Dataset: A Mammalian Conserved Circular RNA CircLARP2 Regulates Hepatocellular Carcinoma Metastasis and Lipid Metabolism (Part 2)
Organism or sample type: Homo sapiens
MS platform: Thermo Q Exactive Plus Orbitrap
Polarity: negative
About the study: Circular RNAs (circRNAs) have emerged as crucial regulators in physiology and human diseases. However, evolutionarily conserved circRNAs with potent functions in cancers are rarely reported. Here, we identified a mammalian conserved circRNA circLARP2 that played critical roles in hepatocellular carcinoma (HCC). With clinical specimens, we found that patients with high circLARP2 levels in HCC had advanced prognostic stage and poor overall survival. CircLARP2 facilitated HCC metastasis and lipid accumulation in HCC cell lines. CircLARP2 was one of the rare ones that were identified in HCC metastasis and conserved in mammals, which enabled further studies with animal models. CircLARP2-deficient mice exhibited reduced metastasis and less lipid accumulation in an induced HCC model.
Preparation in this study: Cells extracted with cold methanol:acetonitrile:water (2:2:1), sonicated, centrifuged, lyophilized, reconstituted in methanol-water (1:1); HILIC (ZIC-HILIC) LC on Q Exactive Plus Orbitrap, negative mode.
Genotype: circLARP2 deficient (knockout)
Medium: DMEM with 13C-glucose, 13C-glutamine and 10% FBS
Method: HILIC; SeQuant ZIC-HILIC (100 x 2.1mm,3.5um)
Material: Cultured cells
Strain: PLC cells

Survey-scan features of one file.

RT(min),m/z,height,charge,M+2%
11.13,240.929,7.3e5,-,-
11.13,512.878,5.8e5,-,-
11.13,606.856,4.9e5,1,-
11.13,850.819,4.8e5,-,-
11.13,537.900,4.8e5,-,-
11.13,376.903,4.7e5,-,-
11.13,674.844,3.5e5,-,-
11.13,725.876,3.4e5,1,-
11.13,362.938,2.6e5,-,-
11.13,628.890,2.5e5,-,-
11.13,220.965,2.5e5,-,-
11.13,742.831,2.3e5,-,-
11.13,826.854,2.0e5,-,-
11.13,579.872,1.7e5,-,-
11.13,810.818,1.6e5,-,-
11.13,226.963,5.4e5,-,-
11.13,492.915,4.9e5,-,-
11.13,197.963,3.3e5,-,-
11.13,263.012,2.6e5,-,-
11.13,113.926,2.4e5,-,-
11.13,986.794,2.2e5,-,-
11.15,714.844,9.9e5,-,-
11.15,334.906,9.2e5,-,-
11.15,308.916,8.7e5,-,-
11.15,266.919,5.9e5,1,-
11.15,580.866,5.1e5,-,-
11.15,648.853,3.8e5,-,-
11.15,454.927,3.8e5,-,-
11.15,996.823,3.8e5,1,-
11.15,296.890,2.8e5,-,-
11.15,568.840,2.2e5,-,-
11.15,498.913,2.1e5,1,-
11.15,741.863,1.9e5,-,-
11.15,188.903,1.8e5,-,-
11.15,228.903,1.7e5,-,-
11.15,392.865,1.7e5,-,-
11.16,636.827,2.1e5,-,-
11.16,758.867,1.7e5,2,-
11.16,566.900,1.6e5,1,-
11.16,538.868,7.3e5,-,-
11.16,470.881,7.3e5,-,-
11.16,401.925,5.8e5,-,-
11.16,265.950,5.5e5,-,-
11.16,469.913,5.1e5,-,-
11.16,918.806,4.1e5,-,-
11.16,522.914,4.0e5,-,-
11.16,284.877,3.8e5,1,-
11.16,114.990,2.9e5,-,-
11.16,312.909,2.7e5,-,-
11.16,215.921,2.6e5,-,-
11.16,234.981,2.1e5,-,-
11.16,172.941,2.0e5,-,-
11.16,704.815,1.9e5,-,-
11.16,432.865,1.8e5,-,-
11.16,634.888,1.7e5,-,-
11.16,307.922,1.7e5,-,-
11.16,794.865,1.7e5,-,-
11.16,506.930,1.6e5,-,-
11.16,324.877,1.6e5,-,-
11.18,298.887,2.0e5,-,-
11.19,104.954,4.9e5,-,-
11.19,793.863,3.0e5,-,-
11.19,249.964,9.6e5,-,-
11.19,318.952,4.5e5,-,-
11.20,716.841,3.4e5,-,-
11.20,852.817,2.3e5,-,-
11.21,331.000,1.7e5,-,-
11.21,170.944,5.8e5,1,-
11.21,156.981,3.1e5,-,-
11.21,386.940,2.8e5,-,-
11.21,199.931,2.0e5,-,-
11.21,658.889,1.9e5,-,-
11.23,868.730,2.4e5,-,-
11.23,880.769,1.8e5,1,67
11.23,858.696,1.7e5,-,-
11.23,930.697,1.6e5,1,-
11.23,867.726,1.6e5,-,-
11.23,132.868,6.5e5,-,-
11.23,118.030,4.3e5,-,-
11.23,870.736,2.0e5,-,-
11.24,856.689,5.1e5,1,-
11.24,862.709,4.6e5,1,74
11.24,866.722,3.3e5,-,-
11.24,876.756,3.0e5,1,70
11.24,872.743,2.4e5,-,-
11.24,874.749,2.2e5,1,-
11.24,869.733,1.6e5,-,-
11.27,132.868,6.4e5,-,-
11.29,511.884,1.7e5,-,-
11.31,500.853,2.1e5,-,-
11.31,385.939,8.3e5,-,-
11.31,453.926,8.0e5,-,-
11.31,333.938,7.6e5,1,-
11.31,356.940,5.7e5,-,-
11.31,424.928,5.5e5,1,-
11.31,444.891,5.3e5,-,-
11.31,657.889,5.1e5,-,-
11.31,560.902,4.0e5,-,-
11.31,250.964,3.6e5,-,-
11.31,826.855,1.9e5,-,-
